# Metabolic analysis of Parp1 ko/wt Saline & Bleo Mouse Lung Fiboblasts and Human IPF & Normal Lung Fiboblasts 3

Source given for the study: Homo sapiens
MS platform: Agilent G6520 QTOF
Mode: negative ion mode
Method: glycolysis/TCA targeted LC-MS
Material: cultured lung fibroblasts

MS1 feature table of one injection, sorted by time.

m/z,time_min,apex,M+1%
820.667,18.12,7.9e2,-
428.851,18.14,3.0e3,-
586.767,18.14,2.9e3,-
426.791,18.14,1.6e3,-
564.783,18.15,2.8e3,-
272.866,18.15,1.7e3,-
372.832,18.15,1.0e3,-
510.767,18.15,8.8e2,-
565.044,18.15,8.5e2,-
444.031,18.17,1.1e3,-
640.695,18.17,1.1e3,-
506.761,18.17,9.1e2,-
504.764,18.19,2.2e3,-
442.764,18.19,1.1e3,-
452.809,18.19,9.8e2,-
602.741,18.20,2.2e3,-
172.898,18.20,1.6e3,-
370.834,18.20,1.4e3,-
292.860,18.20,1.3e3,-
252.847,18.20,1.1e3,-
468.806,18.20,9.8e2,-
410.810,18.20,9.4e2,-
408.798,18.20,9.2e2,-
991.073,18.20,9.0e2,-
738.673,18.20,8.4e2,-
666.683,18.20,7.7e2,-
744.679,18.22,1.1e3,-
444.762,18.22,8.4e2,-
115.001,18.22,7.8e2,-
762.637,18.22,7.7e2,-
354.861,18.24,9.9e2,-
1010.029,18.24,8.5e2,-
308.828,18.24,8.5e2,-
856.979,18.24,8.2e2,-
290.861,18.25,1.2e3,-
212.902,18.25,9.8e2,-
558.062,18.27,2.7e3,23
606.066,18.27,1.0e3,-
357.089,18.27,9.5e2,-
291.031,18.27,9.5e2,-
310.876,18.27,9.4e2,-
154.933,18.29,2.7e3,-
708.203,18.29,9.2e2,-
435.117,18.30,1.9e3,-
832.070,18.30,1.3e3,82
842.414,18.30,8.8e2,-
707.781,18.32,1.3e3,-
867.029,18.32,1.3e3,-
832.570,18.32,1.2e3,83
999.668,18.32,8.7e2,-
308.073,18.32,7.9e2,-
992.083,18.34,3.3e3,-
883.004,18.34,2.5e3,37
307.079,18.34,1.3e3,-
346.797,18.34,8.8e2,-
825.904,18.35,2.7e3,143
991.085,18.35,2.3e3,-
207.070,18.35,2.2e3,-
604.066,18.35,2.2e3,34
172.899,18.35,1.6e3,-
904.989,18.35,1.6e3,41
999.474,18.35,1.5e3,-
707.924,18.35,1.5e3,-
825.737,18.35,1.3e3,-
996.277,18.35,1.2e3,-
992.477,18.35,1.2e3,-
999.882,18.35,8.4e2,-
299.003,18.35,8.3e2,-
288.826,18.35,7.9e2,-
588.074,18.37,2.2e3,21
808.005,18.37,1.7e3,57
707.913,18.37,1.2e3,-
832.233,18.37,1.1e3,-
708.041,18.37,1.0e3,-
306.564,18.37,9.5e2,-
731.098,18.37,9.1e2,-
272.088,18.39,3.4e3,-
304.061,18.39,1.9e3,-
999.077,18.39,1.7e3,-
920.956,18.39,1.4e3,38
132.941,18.39,1.2e3,-
708.351,18.39,9.3e2,-
942.945,18.39,9.2e2,52
1010.021,18.39,8.5e2,-
581.955,18.39,8.1e2,-
832.555,18.39,7.7e2,-
884.999,18.39,7.6e2,55
844.970,18.40,2.0e3,37
128.034,18.40,1.8e3,-
338.046,18.40,1.3e3,-
828.990,18.40,1.2e3,-
791.036,18.40,1.1e3,40
306.832,18.40,8.9e2,-
653.094,18.40,8.2e2,-
272.086,18.42,3.3e3,-
822.985,18.42,2.4e3,36
999.277,18.42,1.7e3,-
135.894,18.42,1.6e3,-
998.870,18.42,1.2e3,-
196.927,18.42,8.2e2,-
342.015,18.42,8.0e2,-
194.903,18.42,7.8e2,-
673.079,18.44,1.7e3,-
860.941,18.44,1.4e3,30
121.029,18.44,7.6e2,-
324.044,18.45,2.0e3,-
693.060,18.45,1.6e3,38
655.103,18.45,1.2e3,36
766.996,18.45,7.9e2,55
978.975,18.45,7.5e2,-
984.005,18.47,1.5e3,-
711.036,18.49,1.5e3,34
116.927,18.50,1.4e3,-
344.031,18.50,1.0e3,-
798.938,18.50,9.7e2,-
690.054,18.52,9.5e2,70
974.200,18.52,8.7e2,40
1034.131,18.52,7.7e2,-
729.001,18.52,7.7e2,-
487.280,18.52,7.5e2,-
154.942,18.54,2.6e3,-
1033.981,18.54,1.1e3,-
136.932,18.54,1.1e3,-
1050.109,18.54,9.4e2,40
782.969,18.55,1.1e3,-
763.062,18.57,1.2e3,-
825.896,18.57,9.8e2,-
482.006,18.59,1.1e3,-
384.030,18.60,3.3e3,-
132.938,18.60,2.1e3,-
420.006,18.60,1.4e3,-
284.266,18.60,1.0e3,-
497.979,18.62,2.1e3,-
457.963,18.62,1.3e3,-
249.032,18.62,1.1e3,-
272.865,18.62,8.2e2,-
511.903,18.64,9.4e2,-
227.199,18.64,7.6e2,-
473.937,18.65,1.9e3,24
421.993,18.65,1.2e3,-
142.019,18.65,8.7e2,-
232.916,18.67,1.4e3,-
192.900,18.67,9.5e2,-
248.877,18.67,8.7e2,-
94.926,18.69,9.1e2,-
132.867,18.69,8.2e2,-
176.983,18.70,2.1e3,-
134.864,18.70,8.7e2,-
232.918,18.74,1.6e3,-
190.896,18.77,7.9e2,-
261.059,18.79,1.2e3,-
285.097,18.79,7.5e2,-
241.217,18.80,1.1e3,-
968.000,18.82,1.2e3,-
135.034,18.82,1.1e3,-
116.969,18.84,1.9e3,-
270.862,18.84,8.3e2,-
208.935,18.89,8.3e2,-
248.877,18.89,7.8e2,-
343.071,18.90,1.9e3,-
520.917,18.90,1.3e3,-
717.065,18.90,1.2e3,-
808.959,18.90,1.1e3,-
734.040,18.90,9.3e2,-
696.094,18.90,8.3e2,50
114.980,18.90,7.9e2,-
482.968,18.92,2.5e3,-
406.983,18.92,1.8e3,-
755.023,18.92,1.1e3,-
518.879,18.92,1.1e3,-
442.952,18.94,3.4e3,15
386.996,18.94,2.5e3,-
404.996,18.94,2.2e3,14
135.030,18.94,1.8e3,-
516.884,18.94,1.1e3,-
556.880,18.94,8.7e2,-
267.072,18.94,8.3e2,-
374.984,18.94,7.8e2,-
445.009,18.95,1.7e3,-
770.995,18.95,1.5e3,33
466.995,18.95,1.2e3,-
134.893,18.95,1.1e3,-
211.000,18.95,1.0e3,-
285.100,18.95,9.3e2,-
425.014,18.95,8.6e2,-
422.961,18.97,2.8e3,15
136.935,18.97,1.1e3,-
171.137,18.97,9.1e2,-
792.981,18.97,8.8e2,-
830.953,18.97,8.1e2,-
504.953,18.97,7.9e2,-
828.959,18.97,7.7e2,-
733.039,18.99,3.0e3,-
232.920,18.99,1.4e3,-
496.888,18.99,1.2e3,-
480.909,18.99,1.2e3,-
532.857,18.99,1.1e3,-
844.925,18.99,7.9e2,-
353.003,19.00,3.2e3,-
534.853,19.00,1.3e3,-
